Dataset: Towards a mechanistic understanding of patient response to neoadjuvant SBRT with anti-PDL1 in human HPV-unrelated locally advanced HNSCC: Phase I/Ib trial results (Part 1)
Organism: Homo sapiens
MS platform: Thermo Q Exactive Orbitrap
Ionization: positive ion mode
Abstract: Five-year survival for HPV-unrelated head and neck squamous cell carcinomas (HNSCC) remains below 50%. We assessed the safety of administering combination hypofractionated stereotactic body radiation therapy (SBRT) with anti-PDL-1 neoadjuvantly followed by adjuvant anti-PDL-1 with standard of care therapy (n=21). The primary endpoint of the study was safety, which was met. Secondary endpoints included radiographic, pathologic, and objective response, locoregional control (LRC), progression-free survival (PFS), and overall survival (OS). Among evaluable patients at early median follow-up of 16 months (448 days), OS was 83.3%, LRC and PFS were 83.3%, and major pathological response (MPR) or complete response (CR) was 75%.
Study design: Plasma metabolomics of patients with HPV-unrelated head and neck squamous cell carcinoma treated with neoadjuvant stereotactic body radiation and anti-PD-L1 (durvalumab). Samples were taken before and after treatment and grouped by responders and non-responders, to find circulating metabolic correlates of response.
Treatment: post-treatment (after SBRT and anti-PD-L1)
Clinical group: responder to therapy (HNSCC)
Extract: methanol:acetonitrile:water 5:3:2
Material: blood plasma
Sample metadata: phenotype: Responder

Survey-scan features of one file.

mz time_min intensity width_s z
818.595 2.03 1.8e4 3 -
724.526 2.03 1.7e4 2 -
149.133 2.03 1.4e4 3 -
136.112 2.03 1.4e4 5 -
520.140 2.03 1.4e4 2 -
168.077 2.03 1.3e4 3 -
773.652 2.03 1.3e4 2 -
752.557 2.03 1.2e4 3 -
144.982 2.04 2.3e5 5 1
264.090 2.04 6.1e4 4 -
273.253 2.04 4.4e4 3 -
358.295 2.04 2.0e4 3 -
527.296 2.04 1.7e4 3 -
79.022 2.04 1.8e5 3 -
394.295 2.04 1.8e4 3 -
132.531 2.04 1.3e4 2 -
269.258 2.05 1.8e5 4 1
224.062 2.05 9.6e4 3 -
370.295 2.05 8.6e4 4 1
83.040 2.05 7.2e4 2 -
225.060 2.05 6.6e4 3 -
268.263 2.05 5.9e4 5 -
109.065 2.05 4.7e4 4 -
233.111 2.05 4.5e4 3 -
82.639 2.05 4.0e4 3 -
177.164 2.05 3.0e4 3 -
172.170 2.05 2.9e4 4 -
195.174 2.05 2.5e4 3 -
283.238 2.05 2.4e4 7 -
330.246 2.05 2.0e4 3 -
250.178 2.05 1.9e4 3 -
240.196 2.05 1.4e4 2 -
103.956 2.05 1.1e4 4 -
271.242 2.05 6.2e4 3 1
465.285 2.05 2.8e4 3 -
500.321 2.05 2.3e4 2 -
798.538 2.05 1.6e4 6 -
267.195 2.05 1.4e4 3 -
720.588 2.05 1.3e4 3 -
289.252 2.05 1.2e4 3 -
153.139 2.05 1.2e4 6 -
112.051 2.05 1.1e4 2 -
279.093 2.07 2.2e5 3 1
463.232 2.07 1.9e5 4 1
526.264 2.07 1.5e5 4 -
251.128 2.07 1.2e5 3 -
432.310 2.07 1.1e5 4 1
597.364 2.07 9.8e4 4 -
414.300 2.07 5.7e4 3 -
209.117 2.07 4.7e4 2 -
192.138 2.07 4.2e4 3 -
180.102 2.07 3.5e4 2 -
595.348 2.07 3.5e4 3 1
302.305 2.07 2.7e4 3 -
467.348 2.07 2.1e4 3 -
207.033 2.07 1.8e4 3 -
312.253 2.07 1.4e4 4 -
740.521 2.07 1.0e4 4 -
194.154 2.07 1.0e4 5 -
83.041 2.07 2.8e4 4 -
255.206 2.07 9.6e3 3 -
450.321 2.08 2.2e5 4 1
472.303 2.08 1.1e4 3 -
327.008 2.09 4.2e4 3 -
527.268 2.09 3.9e4 4 -
329.005 2.09 3.8e4 3 -
598.368 2.09 3.1e4 4 -
531.220 2.09 2.4e4 3 -
94.066 2.09 2.0e4 4 -
311.185 2.09 1.9e4 3 -
321.242 2.09 1.8e4 3 -
331.002 2.09 1.4e4 2 -
270.315 2.09 1.4e4 3 -
112.896 2.09 1.3e4 9 -
242.925 2.09 1.1e4 3 -
716.521 2.09 8.4e3 4 -
294.228 2.09 7.5e3 3 -
741.526 2.09 6.8e3 4 -
792.553 2.09 5.8e3 4 -
393.286 2.10 6.2e4 3 1
421.317 2.10 5.8e4 3 1
376.259 2.10 4.2e4 3 1
300.289 2.10 1.1e4 3 -
225.196 2.11 4.0e4 9 -
387.193 2.11 2.6e4 3 -
177.055 2.11 2.0e4 2 -
305.222 2.11 2.0e4 3 -
223.096 2.11 9.1e3 2 -
190.050 2.11 7.4e3 3 -
124.076 2.11 6.2e3 7 -
820.524 2.11 5.6e3 5 -
460.269 2.12 1.4e5 3 1
432.238 2.12 8.7e4 3 1
282.279 2.12 2.5e4 8 -
295.190 2.12 3.0e4 2 -
119.086 2.12 2.5e4 5 -
286.143 2.12 1.9e4 3 -
85.068 2.12 1.3e4 2 -
228.269 2.12 6.7e3 2 -
304.300 2.13 6.7e4 3 1
372.311 2.13 3.5e4 3 1
453.167 2.13 2.3e4 5 -
316.284 2.13 1.0e4 4 -
213.196 2.13 6.6e3 2 -
298.274 2.13 6.5e3 2 -
226.199 2.13 5.2e3 4 -
415.211 2.14 2.4e5 5 1
72.045 2.14 5.8e4 3 -
172.169 2.14 3.1e4 3 -
281.138 2.14 1.6e4 5 -
438.197 2.14 8.3e3 5 -
465.128 2.14 4.3e3 3 -
314.269 2.15 1.4e4 7 -
585.270 2.15 1.2e4 5 -
258.279 2.15 8.4e3 3 -
179.106 2.15 7.7e3 3 -
287.148 2.15 7.0e3 3 -
299.149 2.15 6.5e3 3 -
132.003 2.15 4.4e3 3 -
137.133 2.16 1.0e4 3 -
96.922 2.16 5.0e3 4 -
212.201 2.16 1.2e5 3 1
437.193 2.16 2.5e4 5 -
144.138 2.16 5.0e3 3 -
209.190 2.16 4.3e3 4 -
256.300 2.17 1.4e5 3 1
398.326 2.17 1.7e4 4 -
122.925 2.17 1.5e4 4 -
242.284 2.17 9.4e3 3 -
106.951 2.17 8.9e3 3 -
167.154 2.17 5.9e3 5 -
343.332 2.18 1.6e4 3 -
278.248 2.18 1.3e4 4 -
149.060 2.19 9.5e3 2 -
279.207 2.20 2.3e4 2 -
298.347 2.20 2.0e4 2 -
448.342 2.20 1.2e4 3 -
170.096 2.20 1.2e4 3 -
285.206 2.20 1.1e4 3 -
296.295 2.20 9.9e3 10 -
307.188 2.20 9.9e3 3 -
726.560 2.20 6.5e3 7 -
424.342 2.21 1.5e5 3 1
195.101 2.21 1.2e4 2 -
616.176 2.21 6.7e3 7 -
89.060 2.21 4.5e3 4 -
390.112 2.21 5.5e3 4 -
137.065 2.21 4.9e3 5 -
83.487 2.22 9.8e3 3 -
206.058 2.22 4.9e3 4 -
125.071 2.23 5.9e4 4 -
281.165 2.23 4.8e4 3 1
357.278 2.23 3.4e4 2 -
352.357 2.23 2.4e4 4 -
186.185 2.23 9.1e3 4 -
295.227 2.24 6.4e3 5 -
115.076 2.24 7.3e3 9 -
170.081 2.24 7.3e3 2 -
137.090 2.24 6.4e3 3 -
280.263 2.27 1.8e5 3 1
320.256 2.27 3.0e4 3 -
294.243 2.27 1.0e4 5 -
263.237 2.27 1.4e4 3 -
123.069 2.27 6.4e3 6 -
140.058 2.28 1.2e4 3 -
98.985 2.28 1.2e4 2 -
140.011 2.28 9.5e3 3 -
171.138 2.28 5.5e3 3 -
267.172 2.29 6.5e4 3 -
126.103 2.29 5.8e4 7 -
168.065 2.29 9.5e3 6 -
595.136 2.29 7.8e3 7 -
66.035 2.29 7.7e3 5 -
192.088 2.29 7.1e3 4 -
235.169 2.29 1.7e4 3 -
156.041 2.29 1.1e4 6 -
759.634 2.29 8.2e3 5 -
801.618 2.29 8.1e3 10 -
100.113 2.29 6.9e3 14 -
332.331 2.30 5.9e4 3 -
402.358 2.30 1.4e4 2 -
253.227 2.31 3.2e4 5 -
200.201 2.31 3.0e4 3 -
163.075 2.31 1.6e4 2 -
365.136 2.31 1.3e4 2 -
241.074 2.31 9.2e3 7 -
400.342 2.32 1.2e5 3 1
185.941 2.32 1.9e4 5 -
103.087 2.32 1.2e4 3 -
297.262 2.32 9.6e3 4 -
795.573 2.32 7.0e3 3 -
232.985 2.32 1.3e4 7 -
465.128 2.32 1.1e4 13 -
118.065 2.32 9.6e3 2 -
124.076 2.32 9.1e3 7 -
356.070 2.32 7.6e3 2 -
399.250 2.33 1.9e4 2 -
219.174 2.33 1.8e4 3 -
209.154 2.33 9.6e3 10 -
137.065 2.33 7.8e3 3 -
192.124 2.33 7.5e3 4 -
204.124 2.33 7.0e3 4 -
170.118 2.33 6.2e3 7 -
296.258 2.34 5.8e4 5 -
272.258 2.34 1.5e4 6 -
147.077 2.34 7.2e3 12 -
100.087 2.34 6.9e3 4 -
426.357 2.35 1.9e5 3 1
149.023 2.35 9.9e4 3 -
279.159 2.35 9.1e4 3 1
101.043 2.35 5.6e4 33 -
301.141 2.35 3.7e4 2 -
190.050 2.35 2.1e4 3 -
318.240 2.35 1.9e4 5 -
141.014 2.35 1.3e4 5 -
73.049 2.35 1.1e4 7 -
85.053 2.35 6.7e3 10 -
83.486 2.35 2.4e4 3 -
205.086 2.35 2.1e4 3 -
139.158 2.35 1.4e4 4 -
112.095 2.35 6.6e3 4 -
109.059 2.36 6.5e3 2 -
326.378 2.37 2.9e4 3 -
209.103 2.37 8.3e3 6 -
181.026 2.37 7.0e3 4 -
67.030 2.37 6.6e3 4 -
611.167 2.37 1.1e4 12 -
630.192 2.37 7.8e3 3 -
284.331 2.38 1.9e4 4 -
136.076 2.38 1.3e4 8 -
135.003 2.38 1.2e4 7 -
224.067 2.38 1.1e4 18 -
726.559 2.38 9.5e3 9 -
299.079 2.38 8.6e3 13 -
129.102 2.38 8.4e3 6 -
172.170 2.38 7.3e3 9 -
154.093 2.38 6.3e3 2 -
115.076 2.39 8.1e3 10 -
182.081 2.39 6.0e3 5 -
247.096 2.39 1.2e4 12 -
299.061 2.39 8.8e3 5 -
121.975 2.40 1.1e4 4 -
150.128 2.40 1.0e4 3 -
595.136 2.40 9.4e3 4 -
269.107 2.41 1.0e4 12 -
219.107 2.41 8.6e3 8 -
200.201 2.41 6.9e3 3 -
123.056 2.42 1.4e5 14 -
121.064 2.42 1.2e5 13 -
76.059 2.42 1.7e4 13 -
70.030 2.42 7.9e3 7 -
197.067 2.42 7.1e3 3 -
85.068 2.42 2.0e4 22 -
153.066 2.42 1.4e4 22 -
147.079 2.42 1.1e4 7 -
234.098 2.42 7.4e3 6 -
132.085 2.42 7.2e3 3 -
298.274 2.43 1.3e5 2 1
320.256 2.43 5.9e4 3 -
343.332 2.43 2.2e4 3 -
83.486 2.43 1.9e4 9 -
160.080 2.43 1.2e4 28 -
156.138 2.44 1.4e4 3 -
139.158 2.44 9.4e3 7 -
280.263 2.44 1.0e5 2 1
118.065 2.44 2.1e4 2 -
215.128 2.44 1.4e4 13 -
374.099 2.44 1.1e4 14 -
482.324 2.44 1.1e4 3 -
154.134 2.44 1.1e4 4 -
111.045 2.44 1.0e4 3 -
168.065 2.44 1.0e4 20 -
73.077 2.44 9.9e3 12 -
127.062 2.44 9.2e3 11 -
150.077 2.44 9.2e3 5 -
611.166 2.44 8.2e3 2 -
227.104 2.45 1.1e4 5 -
152.045 2.45 1.0e4 11 -
134.045 2.45 1.0e4 13 -
298.082 2.45 1.6e4 9 -
196.091 2.45 9.6e3 25 -
89.060 2.45 7.9e3 4 -
375.321 2.46 2.3e5 2 1
125.096 2.46 2.0e5 2 -
107.086 2.46 1.1e5 2 -
368.219 2.46 8.3e4 2 1
152.107 2.46 7.2e4 2 -
118.065 2.46 6.1e4 2 -
805.554 2.46 4.4e4 4 -
194.115 2.46 4.3e4 2 -
343.295 2.46 4.2e4 11 -
146.117 2.46 4.1e4 3 -
93.071 2.46 4.1e4 2 -
659.520 2.46 4.0e4 3 -
610.183 2.46 4.0e4 7 1
111.081 2.46 3.3e4 3 -
136.084 2.46 3.3e4 2 -
312.253 2.46 3.1e4 2 -
123.117 2.46 2.7e4 3 -
373.306 2.46 2.5e4 2 -
83.040 2.46 2.5e4 4 -
681.502 2.46 2.2e4 2 -
109.065 2.46 2.1e4 2 -
81.071 2.46 1.9e4 3 -
83.081 2.46 1.9e4 4 -
240.232 2.46 1.8e4 16 -
91.055 2.46 1.8e4 3 -
128.107 2.46 1.8e4 10 -
828.550 2.46 1.8e4 4 -
306.240 2.46 1.5e4 2 -
169.145 2.46 1.4e4 4 -
410.204 2.46 1.4e4 3 -
794.604 2.46 1.3e4 5 -
126.092 2.46 1.2e4 6 -
111.021 2.46 1.0e4 3 -
85.062 2.46 9.8e3 3 -
248.059 2.46 9.5e3 4 -
796.523 2.47 1.2e4 5 -
204.124 2.47 9.2e3 5 -
675.543 2.47 8.2e3 3 -
465.128 2.47 1.2e4 15 -
82.639 2.47 1.2e4 3 -
145.097 2.47 1.2e4 15 -
156.065 2.47 9.3e3 6 -
113.060 2.48 5.0e4 6 -
114.043 2.48 1.3e4 18 -
130.098 2.48 1.2e4 6 -
86.037 2.48 1.2e4 3 -
555.176 2.48 1.1e4 3 -
86.072 2.48 9.6e3 8 -
151.087 2.48 9.3e3 4 -
124.076 2.48 8.8e3 8 -
155.107 2.49 2.1e5 2 1
109.102 2.49 1.8e5 2 1
142.123 2.49 1.2e5 2 -
173.117 2.49 9.8e4 2 -
189.112 2.49 5.8e4 2 -
171.102 2.49 4.8e4 2 -
86.097 2.49 4.5e4 11 -
347.290 2.49 1.7e4 2 -
127.112 2.49 1.6e4 3 -
137.096 2.49 1.6e4 3 -
100.113 2.49 1.4e4 6 -
119.086 2.49 1.3e4 3 -
97.102 2.49 1.2e4 2 -
135.003 2.49 8.9e3 16 -
99.044 2.49 7.9e3 4 -
158.056 2.49 1.2e4 6 -
141.015 2.50 9.8e3 7 -
108.045 2.51 1.4e4 37 -
219.107 2.51 1.3e4 15 -
136.076 2.51 1.1e4 14 -
374.098 2.51 1.1e4 3 -
241.074 2.51 1.1e4 15 -
356.069 2.51 1.1e4 3 -
166.086 2.51 9.8e3 8 -
230.103 2.51 9.6e3 5 -
149.090 2.51 7.3e3 4 -
123.056 2.52 1.6e5 22 1
160.074 2.52 1.4e5 27 -
196.119 2.52 1.1e4 19 -
134.045 2.52 1.0e4 3 -
299.079 2.52 1.0e4 5 -
170.081 2.52 8.8e3 2 -
70.041 2.52 8.5e3 6 -
360.362 2.52 1.1e4 2 -
104.107 2.53 2.2e5 2 -
156.065 2.53 1.0e4 19 -
268.263 2.53 7.2e3 3 -
654.331 2.54 7.0e4 2 -
637.305 2.54 6.7e4 2 -
682.363 2.54 2.0e4 2 -
228.232 2.54 5.9e4 2 -
82.042 2.54 9.6e3 12 -
118.065 2.54 7.5e3 2 -
115.039 2.55 1.3e4 12 -
156.041 2.55 1.2e4 6 -
215.128 2.55 1.0e4 4 -
178.072 2.55 1.0e4 4 -
158.081 2.56 1.4e4 35 -
66.035 2.56 8.4e3 3 -
107.048 2.56 6.7e3 2 -
113.060 2.56 4.4e4 3 -
86.072 2.56 1.2e4 6 -
227.104 2.56 9.3e3 8 -
669.174 2.56 8.1e3 4 -
269.211 2.57 1.1e4 16 -
167.081 2.57 9.3e3 8 -
180.113 2.57 9.2e3 10 -
428.373 2.58 3.7e4 4 1
118.065 2.58 1.1e4 2 -
170.081 2.58 1.1e4 4 -
736.574 2.58 8.3e3 7 -
127.074 2.58 1.0e4 13 -
83.486 2.60 2.4e4 19 -
82.639 2.60 2.4e4 12 -
129.055 2.60 1.7e4 27 -
322.077 2.60 1.5e4 20 -
192.101 2.60 1.2e4 23 -
204.124 2.60 1.0e4 8 -
